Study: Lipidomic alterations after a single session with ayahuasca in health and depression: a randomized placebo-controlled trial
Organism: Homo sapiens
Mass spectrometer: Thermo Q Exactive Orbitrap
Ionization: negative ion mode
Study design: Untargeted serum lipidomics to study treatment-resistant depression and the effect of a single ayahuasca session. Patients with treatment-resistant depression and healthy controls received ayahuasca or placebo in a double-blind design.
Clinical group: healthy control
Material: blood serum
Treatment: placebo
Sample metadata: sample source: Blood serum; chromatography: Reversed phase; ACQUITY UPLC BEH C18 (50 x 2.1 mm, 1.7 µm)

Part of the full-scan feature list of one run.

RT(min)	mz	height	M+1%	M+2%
0.67	141.0101	2.0e5	-	-
0.67	224.0619	1.2e5	-	-
0.70	414.8869	2.4e5	-	-
0.70	148.9700	1.7e5	-	-
0.70	336.9095	1.2e5	-	-
0.70	316.9252	1.1e5	-	-
0.70	143.9913	9.4e4	-	-
0.70	254.9066	9.0e4	-	-
0.70	172.9516	8.8e4	-	-
0.70	297.0076	8.7e4	-	-
0.70	418.9127	8.7e4	-	-
0.70	155.1077	7.7e4	-	-
0.71	121.9441	4.3e5	-	-
0.71	256.9579	9.0e4	-	-
0.72	424.8561	4.0e5	-	-
0.72	269.9009	2.4e5	-	-
0.72	368.8826	2.3e5	-	-
0.74	332.8593	2.0e5	-	-
0.74	281.9734	1.7e5	-	-
0.74	140.9730	1.3e5	-	-
0.74	125.9002	1.3e5	-	-
0.74	141.0626	1.0e5	-	-
0.74	345.1554	9.2e4	-	-
0.74	113.0608	7.7e4	-	-
0.74	219.0510	7.7e4	-	-
0.75	192.9585	4.3e5	-	-
0.75	136.8631	4.2e5	-	-
0.75	188.9863	3.9e5	-	-
0.75	132.9002	3.6e5	-	-
0.75	132.9543	2.8e5	-	-
0.75	294.8148	2.8e5	-	-
0.75	171.8315	2.7e5	-	-
0.75	181.0003	2.5e5	-	-
0.75	425.0532	2.4e5	39	54
0.75	243.0872	2.2e5	-	-
0.75	144.9619	1.9e5	-	-
0.75	192.9467	1.7e5	-	-
0.75	326.7594	1.6e5	-	-
0.75	350.7765	1.5e5	-	-
0.75	229.0716	1.1e5	-	-
0.75	329.1520	9.0e4	-	-
0.75	287.1139	7.8e4	-	-
0.75	313.1297	7.3e4	-	-
0.76	259.0281	4.5e5	-	-
0.76	307.0823	4.3e5	-	-
0.76	270.7981	4.2e5	-	-
0.76	201.1133	3.5e5	-	-
0.76	152.8836	3.5e5	-	-
0.76	236.8562	3.5e5	-	-
0.76	150.8866	3.3e5	-	-
0.76	165.0053	3.1e5	-	-
0.76	189.0405	2.9e5	-	-
0.76	156.9157	2.8e5	-	-
0.76	292.8179	2.8e5	-	-
0.76	245.1029	2.6e5	-	-
0.76	255.0874	2.6e5	-	-
0.76	165.0192	2.6e5	-	-
0.76	352.7733	2.5e5	-	-
0.76	258.9161	2.3e5	-	-
0.76	216.9093	2.3e5	-	-
0.76	137.8918	2.2e5	-	-
0.76	202.9970	2.0e5	-	-
0.76	161.0456	2.0e5	-	-
0.76	115.0037	1.8e5	-	-
0.76	328.7563	1.7e5	-	-
0.76	194.9555	1.7e5	-	-
0.76	217.0716	1.6e5	-	-
0.76	260.8732	1.6e5	-	-
0.76	251.9806	1.6e5	-	-
0.76	257.1031	1.6e5	-	-
0.76	175.0611	1.5e5	-	-
0.76	273.0979	1.3e5	-	-
0.76	203.0563	1.3e5	-	-
0.76	140.9864	1.2e5	-	-
0.76	410.7320	1.2e5	-	-
0.76	289.1292	1.1e5	-	-
0.76	241.0718	1.1e5	-	-
0.76	162.8425	1.1e5	-	-
0.76	194.9275	1.1e5	-	-
0.76	183.0160	1.0e5	-	-
0.76	229.1443	1.0e5	-	-
0.76	444.6737	1.0e5	-	-
0.76	257.1395	9.9e4	-	-
0.76	323.0208	9.8e4	-	-
0.76	253.1444	9.2e4	-	-
0.76	199.0110	8.1e4	-	-
0.76	199.0612	7.4e4	-	-
0.77	176.9006	3.4e5	-	-
0.77	266.8039	2.9e5	-	-
0.77	255.8222	2.8e5	-	-
0.77	182.0320	2.7e5	-	-
0.77	239.0921	2.6e5	-	-
0.77	231.0873	2.5e5	-	-
0.77	147.0299	2.3e5	-	-
0.77	198.9755	1.3e5	-	-
0.77	357.0075	1.3e5	-	-
0.77	133.9917	1.1e5	-	-
0.77	219.0875	9.8e4	-	-
0.77	503.0307	9.1e4	-	-
0.77	298.9566	8.2e4	-	-
0.77	189.0769	8.0e4	-	-
0.77	443.2426	7.8e4	-	-
0.77	225.1128	7.5e4	-	-
0.77	303.1447	7.3e4	-	-
0.77	165.0408	7.1e4	-	-
0.78	178.9631	4.0e5	-	-
0.78	344.8705	2.2e5	-	-
0.78	448.8456	1.7e5	-	-
0.78	230.9164	1.7e5	-	-
0.78	290.8833	1.5e5	-	-
0.78	171.0663	1.4e5	-	-
0.78	181.0506	1.3e5	-	-
0.78	258.9037	1.2e5	-	-
0.78	372.8861	1.1e5	-	-
0.78	127.0765	9.9e4	-	-
0.78	350.8499	9.9e4	-	-
0.78	351.1214	9.6e4	-	-
0.78	179.0713	9.4e4	-	-
0.78	359.1710	9.2e4	-	-
0.78	301.1290	8.6e4	-	-
0.80	424.8562	3.5e5	-	-
0.80	430.8352	2.4e5	-	-
0.80	271.9847	2.4e5	-	-
0.80	315.1447	2.3e5	-	-
0.80	546.2588	2.2e5	-	-
0.80	307.9930	2.0e5	-	-
0.80	445.2081	1.8e5	-	-
0.80	519.2400	1.7e5	-	-
0.80	117.0193	1.6e5	-	-
0.80	267.1238	1.5e5	-	-
0.80	362.9815	1.5e5	-	-
0.80	550.7688	1.0e5	-	-
0.80	390.8426	8.6e4	-	-
0.80	112.0016	7.5e4	-	-
0.81	140.9129	2.4e5	-	-
0.81	213.0128	2.3e5	-	-
0.81	142.9098	1.6e5	-	-
0.81	159.1026	1.1e5	-	-
0.81	285.1344	7.6e4	-	-
0.82	141.0110	4.5e5	-	-
0.82	282.9480	1.8e5	-	-
0.82	181.0094	1.5e5	-	-
0.82	217.0388	1.1e5	-	-
0.82	149.0607	1.0e5	-	-
0.82	167.0712	9.0e4	-	-
0.82	236.9923	7.8e4	-	-
0.82	141.0059	7.2e4	-	-
0.83	418.9127	2.7e5	-	-
0.83	140.9717	2.1e5	-	-
0.83	146.9596	1.6e5	-	-
0.83	117.0557	1.3e5	-	-
0.83	173.1181	1.2e5	-	-
0.83	300.0094	8.6e4	-	-
0.85	172.9652	8.9e4	-	-
0.85	287.0445	7.0e4	-	-
0.86	311.1402	1.7e5	-	-
0.86	309.1707	1.3e5	-	-
0.86	345.0153	1.0e5	-	-
0.86	436.8579	8.2e4	-	-
0.86	463.0123	8.0e4	-	-
0.86	220.1467	7.1e4	-	-
0.86	163.0763	7.1e4	-	-
0.86	494.8279	7.0e4	-	-
0.87	375.1786	2.8e5	-	-
0.87	236.1053	2.8e5	-	-
0.87	269.1313	2.8e5	-	-
0.87	146.0458	2.4e5	-	-
0.87	141.0610	2.4e5	-	-
0.87	242.1762	1.9e5	-	-
0.87	221.1545	1.8e5	-	-
0.87	418.9670	1.7e5	-	-
0.87	449.1497	1.2e5	-	-
0.87	249.1495	8.8e4	-	-
0.88	144.0277	2.3e5	-	-
0.88	378.1532	1.8e5	-	-
0.88	125.9002	1.3e5	-	-
0.88	195.1390	8.7e4	-	-
0.88	128.0046	8.5e4	-	-
0.88	103.0401	7.9e4	-	-
0.88	337.2360	7.2e4	-	-
0.89	358.9453	2.7e5	-	-
0.89	239.1289	2.4e5	-	-
0.89	146.9827	2.0e5	-	-
0.89	376.8910	1.4e5	-	-
0.89	263.0125	1.1e5	-	-
0.89	500.9157	1.0e5	-	-
0.89	293.9454	1.0e5	-	-
0.89	145.0869	8.3e4	-	-
0.89	231.9435	8.0e4	-	-
0.89	148.9799	8.0e4	-	-
0.89	452.0720	7.8e4	-	-
0.89	388.0295	7.6e4	-	-
0.89	416.8840	7.6e4	-	-
0.89	337.9095	7.5e4	-	-
0.91	151.0260	3.1e5	-	-
0.91	474.8537	2.1e5	-	-
0.91	316.9243	1.5e5	-	-
0.91	297.0079	1.5e5	-	-
0.91	334.9927	9.8e4	-	-
0.91	456.8432	8.3e4	-	-
